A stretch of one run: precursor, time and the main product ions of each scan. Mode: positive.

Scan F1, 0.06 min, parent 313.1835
m/z	57.0695	71.0851	85.1008	91.0537	105.0694	159.0106	171.0108	185.0263	295.1693	313.1797
abundance	20	24	23	68	14	17	9	18	11	100

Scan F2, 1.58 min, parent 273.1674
m/z	199.1114	213.0910	213.1270	227.1421	227.1786	241.1239	245.1888	255.1376	255.1736	273.1637
abundance	1	2	2	1	6	2	1	10	16	100

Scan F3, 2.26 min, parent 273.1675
m/z	135.0436	213.0918	213.1273	227.1429	227.1787	241.1234	245.1893	255.1372	255.1736	273.1641
abundance	1	1	1	1	4	2	1	6	15	100

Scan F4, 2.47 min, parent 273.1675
m/z	213.1265	213.1630	227.1418	227.1790	241.1222	245.1517	245.1897	255.1374	255.1735	273.1642
abundance	1	1	1	5	2	1	1	7	13	100

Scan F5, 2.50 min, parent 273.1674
m/z	199.1107	199.1459	213.1268	227.1050	227.1407	227.1785	241.1238	255.1378	255.1733	273.1638
abundance	1	1	2	1	1	3	2	7	13	100

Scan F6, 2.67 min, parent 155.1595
m/z	91.0538	92.0601	93.0663	121.0977	155.1587
abundance	16	27	1	74	100

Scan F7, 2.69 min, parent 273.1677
m/z	213.0911	213.1269	227.1427	227.1783	231.1006	241.1231	245.1888	255.1373	255.1736	273.1644
abundance	1	2	1	4	1	2	1	6	11	100

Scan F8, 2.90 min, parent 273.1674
m/z	185.0973	213.1277	227.1428	227.1788	231.1016	241.0875	241.1249	255.1371	255.1732	273.1642
abundance	1	1	1	3	1	1	1	6	12	100

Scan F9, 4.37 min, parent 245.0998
m/z	157.1003	185.0941	185.1316	199.1468	203.1069	213.0930	217.1210	227.1058	227.1417	245.0987
abundance	1	1	1	1	2	1	2	2	2	100

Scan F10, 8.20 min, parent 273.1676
m/z	115.1027	213.1273	227.1436	227.1787	241.1248	255.1376	255.1738	273.1650
abundance	1	1	1	1	1	4	7	100

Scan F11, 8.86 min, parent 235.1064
m/z	111.0532	151.0386	152.0418	235.1056
abundance	22	54	2	100

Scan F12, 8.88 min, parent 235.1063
m/z	111.0533	151.0387	152.0419	235.1057
abundance	18	47	2	100

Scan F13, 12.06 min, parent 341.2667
m/z	340.0848	340.3929	341.0926	341.1585	341.1857	341.2652	341.2980	341.3249	341.3391	341.3907
abundance	1	3	15	1	1	100	1	1	1	2

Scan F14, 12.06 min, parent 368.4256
m/z	367.0983	368.1072	368.2136	368.3411	368.3565	368.3892	368.4241
abundance	2	16	1	1	1	2	100

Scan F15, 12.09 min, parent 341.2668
m/z	340.0855	340.3925	341.0928	341.1599	341.1898	341.1989	341.2321	341.2651	341.3403	341.3888
abundance	1	3	14	1	1	1	4	100	1	2

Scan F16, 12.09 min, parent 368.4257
m/z	367.0981	368.1067	368.2083	368.2498	368.3405	368.3563	368.3903	368.4240
abundance	1	15	1	1	1	1	2	100

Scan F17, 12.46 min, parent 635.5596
m/z	281.2455	283.2621	309.2775	311.2899	635.5557
abundance	1	14	11	1	100

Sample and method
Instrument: LTQ Orbitrap Elite
Run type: blank
Dataset: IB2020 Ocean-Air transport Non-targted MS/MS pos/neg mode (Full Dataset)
